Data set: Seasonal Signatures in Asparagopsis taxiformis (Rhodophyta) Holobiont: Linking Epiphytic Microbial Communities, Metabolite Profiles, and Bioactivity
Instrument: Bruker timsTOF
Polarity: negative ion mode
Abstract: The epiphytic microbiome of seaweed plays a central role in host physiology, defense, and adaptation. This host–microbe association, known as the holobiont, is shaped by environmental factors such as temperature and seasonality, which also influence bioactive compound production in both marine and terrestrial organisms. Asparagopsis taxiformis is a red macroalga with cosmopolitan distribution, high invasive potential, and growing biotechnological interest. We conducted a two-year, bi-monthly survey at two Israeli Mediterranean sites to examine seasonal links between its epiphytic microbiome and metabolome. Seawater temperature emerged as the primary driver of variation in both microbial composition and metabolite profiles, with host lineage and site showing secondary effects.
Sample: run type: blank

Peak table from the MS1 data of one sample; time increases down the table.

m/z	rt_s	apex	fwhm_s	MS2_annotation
450.841	340	1.6e3	6
370.872	342	2.3e3	170
500.815	342	1.7e3	156
291.896	343	1.7e3	25
394.851	348	3.0e3	211
436.842	351	2.0e3	98
288.888	353	1.9e3	82
450.838	353	1.6e3	20
330.879	353	1.6e3	49
311.892	354	1.7e3	38
144.976	357	1.2e4	105
364.875	357	2.1e3	93
556.800	359	1.7e3	39
344.878	360	1.7e3	74
522.806	363	2.3e3	162
308.187	364	2.4e3	8
171.139	365	5.1e3	9
355.874	365	1.9e3	33
209.155	367	5.9e3	9
376.907	369	2.8e3	140
458.828	369	2.2e3	158
246.943	369	2.1e3	150
204.971	370	2.3e3	225
140.978	372	4.7e3	160
277.181	372	1.8e3	4
400.868	373	2.2e4	135
269.213	373	2.8e3	4
206.155	374	5.8e3	7
456.835	374	3.6e3	128
166.957	374	2.6e3	192
408.855	374	2.4e3	125
235.121	377	4.3e4	6
221.155	377	3.0e4	6
292.192	377	2.3e4	6	C17H26NO3-
352.213	377	4.2e3	5
546.825	377	2.9e3	112
220.147	377	2.6e3	12
328.168	377	2.5e3	6
207.139	377	2.4e3	5
440.861	379	9.3e3	136
350.871	379	5.4e3	152
223.028	380	3.2e3	4
310.935	380	2.4e3	164
204.913	381	5.3e3	190
417.859	381	2.3e3	111
162.960	382	5.4e3	159
416.899	382	2.1e3	133
506.832	383	6.0e3	135
628.771	383	1.8e3	84
294.904	386	1.9e4	195
416.842	386	5.2e3	136
244.906	386	4.7e3	185
824.725	386	1.8e3	97
397.860	386	1.8e3	56
241.217	387	2.3e3	36
188.939	388	3.4e4	222
367.883	389	4.1e3	112
401.871	389	2.1e3	128
612.797	390	4.1e3	128
277.184	391	2.5e4	11
100.986	394	9.1e3	131
434.853	394	2.6e3	151
355.874	394	1.7e3	36
334.897	395	2.3e4	147
228.932	395	2.2e4	213
310.878	395	5.3e3	153
271.228	395	3.0e3	7
160.950	395	1.7e3	5
312.914	398	9.3e3	205
184.968	398	1.7e3	136
297.153	399	7.3e3	10
265.148	400	2.0e4	5
384.876	400	2.2e3	118
375.870	402	2.1e3	118
347.887	403	4.5e3	113
562.799	403	1.9e3	122
718.760	405	1.6e3	85
291.200	406	2.2e4	9
395.244	409	2.6e3	4
594.963	411	4.6e3	6
270.943	413	2.7e3	219
311.169	414	2.6e4	10
309.174	418	1.0e4	6
305.216	420	1.5e4	10
122.968	420	1.1e4	214
274.182	421	1.0e4	5
199.170	424	7.0e3	6
194.906	424	6.8e3	312
353.200	425	6.3e3	5
325.185	430	3.7e4	10
471.141	430	1.9e3	4
206.950	431	1.4e4	215
397.227	431	3.2e3	6
293.178	433	1.9e4	7
319.231	434	5.2e3	11
299.259	440	1.6e3	13
339.200	445	2.7e4	11
225.186	447	6.4e3	6
653.301	448	6.4e3	6
392.856	449	2.8e3	105
337.205	450	8.3e3	6
213.186	452	4.3e3	12
118.952	453	3.1e3	125
244.875	453	1.9e3	176
381.233	457	4.6e3	4
473.283	458	2.0e4	6
321.211	464	5.4e3	5
297.244	465	1.9e3	19
352.863	468	4.4e3	120
263.166	470	3.3e3	4
233.155	473	3.4e3	5
313.275	473	3.3e3	5
239.202	474	1.0e4	6
255.233	478	4.9e4	9
227.202	482	9.5e4	7
286.891	482	3.3e3	106
246.898	485	4.0e3	111
248.895	486	1.6e3	47
250.145	487	3.0e3	5
575.205	490	1.9e3	59
205.160	497	1.8e5	6
253.217	502	1.5e5	6
443.142	502	2.5e3	52
134.973	503	2.7e3	101
433.332	504	1.7e3	5
535.212	506	2.6e3	66
180.926	506	2.1e3	143
281.248	508	1.0e4	14
241.217	511	1.3e5	7
116.962	511	1.6e3	37
343.267	512	2.6e3	67
156.955	512	2.1e3	60
353.306	513	2.7e4	6
119.947	517	1.7e3	29
511.251	517	1.7e3	67
487.204	518	2.0e3	58
341.307	520	3.6e3	7
484.306	521	1.2e4	6
279.233	523	2.3e4	6
469.239	523	4.2e3	71
327.180	523	2.3e3	48
489.268	524	3.0e3	79
527.198	525	1.8e3	36
429.247	527	7.4e3	76
351.291	528	1.3e4	7
267.233	529	2.8e4	9
534.302	529	6.8e3	5
481.332	529	3.0e3	5
341.270	531	2.5e3	5
430.249	532	2.6e3	71
521.220	533	1.9e3	42
369.280	535	2.7e3	58
467.230	536	6.3e3	59
465.224	536	4.7e3	63
401.190	539	1.8e3	6
255.233	540	1.6e6	7
585.529	540	1.8e4	9
295.226	540	7.4e3	6
323.221	540	6.8e3	7
337.236	540	4.6e3	6
313.192	540	4.4e3	6
373.203	540	3.4e3	6
561.437	540	3.0e3	6
663.505	540	2.9e3	6
729.626	540	2.7e3	7
468.233	540	2.1e3	76
357.319	540	1.7e3	66
690.283	542	2.3e4	35
284.260	542	1.1e4	33
470.261	542	1.8e3	58
672.293	543	4.5e3	19
666.238	543	1.6e3	27
658.278	545	5.5e3	18
116.973	545	2.7e3	92
489.192	546	1.6e3	50
410.266	548	2.9e3	56
680.619	549	1.5e4	109
407.265	551	1.1e5	64
475.253	551	1.8e3	29
281.249	552	1.9e5	9
476.276	552	5.6e3	29
611.544	552	2.9e3	8
654.605	552	1.7e3	17
716.596	554	1.8e4	90
516.288	554	1.1e4	25
640.302	554	4.7e3	26
456.270	554	2.5e3	37
295.265	555	1.7e4	9
676.276	555	1.4e4	30
680.318	555	8.7e3	23
496.282	555	4.7e3	26
536.295	555	1.7e3	15
405.037	555	1.7e3	15
118.927	555	1.6e3	51
700.324	557	5.3e4	25
666.302	557	4.7e3	26
686.309	558	9.4e4	24
556.301	558	2.2e3	22
682.626	558	2.1e3	110
811.557	558	1.9e3	28
391.021	558	1.7e3	20
269.249	560	7.6e4	8
668.317	560	3.1e3	37
127.001	560	2.3e3	73
599.544	560	1.9e3	12
305.004	560	1.7e3	24
719.597	563	3.3e3	92
443.242	564	6.5e4	55
740.640	565	5.5e3	72
529.463	565	1.6e3	69
718.595	566	7.5e3	93
453.271	568	3.3e4	36
408.268	568	3.2e4	66
467.287	568	2.6e4	57
447.238	568	3.6e3	52
421.281	568	1.7e3	45
409.265	569	1.2e4	66
307.265	569	3.2e3	8
741.643	573	2.7e3	75
658.277	576	2.2e4	10
672.293	576	1.1e4	12
488.257	576	2.3e3	9
381.374	576	1.8e3	16
648.248	577	2.5e3	10
652.286	577	2.4e3	10
720.294	579	4.6e3	10
157.123	580	2.5e3	24
328.286	580	2.2e3	7
295.264	584	1.4e5	7
625.559	584	3.5e3	9
369.301	584	2.1e3	8
563.248	586	2.1e3	58
545.457	591	1.9e3	16
811.512	591	1.8e3	52
339.327	593	2.4e4	11
448.244	593	2.4e3	9
435.297	593	1.9e3	77
700.324	595	1.3e5	14	C38H44F2N7O2S-
658.277	595	4.7e4	11
516.288	595	2.5e4	14
672.293	595	2.0e4	11
640.303	595	1.8e4	14
476.276	595	1.1e4	14
496.282	595	9.5e3	16
556.301	595	6.7e3	16
332.297	595	6.2e3	14
680.318	595	5.6e3	16
405.037	595	5.5e3	14
488.258	595	4.3e3	11
305.004	595	3.8e3	13
612.272	595	3.6e3	11
648.248	595	3.1e3	9
345.016	595	2.8e3	14
703.299	595	2.4e3	13
283.264	597	1.0e6	9
686.308	597	3.7e5	14
312.291	597	3.3e4	18
613.560	597	2.7e4	7
676.280	597	2.5e4	14
391.021	597	8.8e3	14
666.303	597	5.2e3	16
365.265	597	4.5e3	69
757.654	597	3.8e3	7
536.294	597	3.6e3	14
456.270	597	2.2e3	14
560.278	597	1.7e3	9
720.319	599	1.7e3	23
840.476	600	1.6e3	37
441.263	604	7.0e3	62
406.289	604	2.0e3	79
309.280	605	2.1e3	8
381.374	608	4.1e3	24
626.270	608	3.2e3	13
239.060	608	1.8e3	6
326.270	610	1.8e3	7
391.311	612	8.8e3	80
367.262	612	1.7e3	75
451.293	613	1.0e4	100
465.307	613	2.4e3	68
720.294	615	8.8e3	11
328.286	615	4.3e3	9
734.310	615	2.2e3	7
673.296	615	1.8e3	7
405.286	617	6.9e3	82
377.295	617	5.9e3	71
977.641	619	1.9e4	16
963.625	619	1.8e4	18
953.597	619	9.5e3	20
917.620	619	5.6e3	16
351.203	619	3.6e3	107
367.358	622	1.4e4	15
375.294	624	9.6e4	64
214.835	624	2.1e3	125
389.309	626	1.4e5	80	C25H41O3-
216.833	626	3.6e3	128
686.308	628	1.7e5	13
329.288	628	1.2e5	115
700.324	628	5.7e4	13
516.288	628	8.3e3	15
640.303	628	4.6e3	17
391.021	628	4.1e3	13
476.276	628	3.5e3	13
496.282	628	3.0e3	17
405.037	628	2.9e3	13
297.280	628	2.7e3	25
392.312	628	2.1e3	69
556.302	628	2.0e3	17
676.279	630	1.5e4	15
734.607	630	2.0e3	63
331.288	632	7.1e3	136
144.965	632	2.3e3	142
330.291	634	3.0e4	115
507.478	634	3.9e3	11
668.319	635	1.9e4	9
682.334	635	7.4e3	11
761.624	635	2.7e3	65
218.831	635	2.1e3	112
522.393	637	9.6e3	83
813.529	639	2.4e4	17
832.324	639	5.7e3	30
328.286	639	3.5e3	11
737.471	639	2.1e3	26
823.558	641	6.7e4	13
837.573	641	4.9e4	15
777.552	641	6.6e3	19
720.295	641	6.3e3	11
818.308	641	6.3e3	28
734.310	641	3.7e3	13
520.393	643	1.1e5	83
112.986	643	3.5e4	87
326.271	643	3.3e4	9
747.527	643	1.1e4	13
736.289	643	1.0e4	9
344.281	643	7.3e3	11
637.589	643	6.6e3	61
737.497	643	4.5e3	13
409.312	643	4.4e3	8
726.260	643	4.0e3	11
1003.657	643	2.1e3	15
750.305	643	1.9e3	13
126.905	645	1.2e5	163
761.544	645	9.0e3	13
282.281	645	8.2e3	9
547.422	645	6.7e3	77
130.944	645	4.7e3	39
989.642	645	2.6e3	17
691.288	645	2.5e3	21
654.303	647	5.9e4	8
162.983	647	2.2e4	8
395.390	647	1.5e4	24
534.303	647	6.8e3	6
182.989	647	4.6e3	176
380.714	647	2.9e3	49
423.421	647	2.2e3	58
292.892	647	1.6e3	11
451.452	649	1.0e4	49
306.200	651	1.0e4	77
161.100	651	6.6e3	52
141.017	652	3.5e3	48
917.619	652	2.3e3	13
172.843	652	2.3e3	128
294.179	652	1.7e3	49
553.312	652	1.6e3	28
955.596	652	1.6e3	7
614.358	654	3.2e3	68
517.281	654	2.6e3	36
627.560	654	2.6e3	53
770.651	654	2.5e3	48
232.925	654	2.5e3	43
421.149	654	2.3e3	127
669.605	654	2.2e3	46
481.302	654	2.2e3	107
846.639	654	2.1e3	38
555.310	654	1.8e3	37
433.263	654	1.6e3	26
484.306	656	3.1e4	7
760.622	656	5.6e3	65
417.341	656	5.3e3	74
221.068	656	5.0e3	44
549.384	656	4.9e3	60
485.272	656	4.2e3	64
320.998	656	4.1e3	13
691.580	656	3.7e3	64
452.456	656	3.6e3	54
383.175	656	3.0e3	44
737.594	656	2.9e3	49
735.527	656	2.7e3	60
157.124	656	2.6e3	67
719.079	656	2.4e3	11
718.997	656	2.1e3	11
659.379	656	1.9e3	21
680.477	656	1.7e3	68
753.548	656	1.6e3	23
718.315	658	1.5e6	14
473.385	658	2.5e5	58
687.579	658	1.8e5	60
533.407	658	1.5e5	50
677.550	658	1.4e5	21
701.594	658	1.1e5	40
617.482	658	1.1e5	72
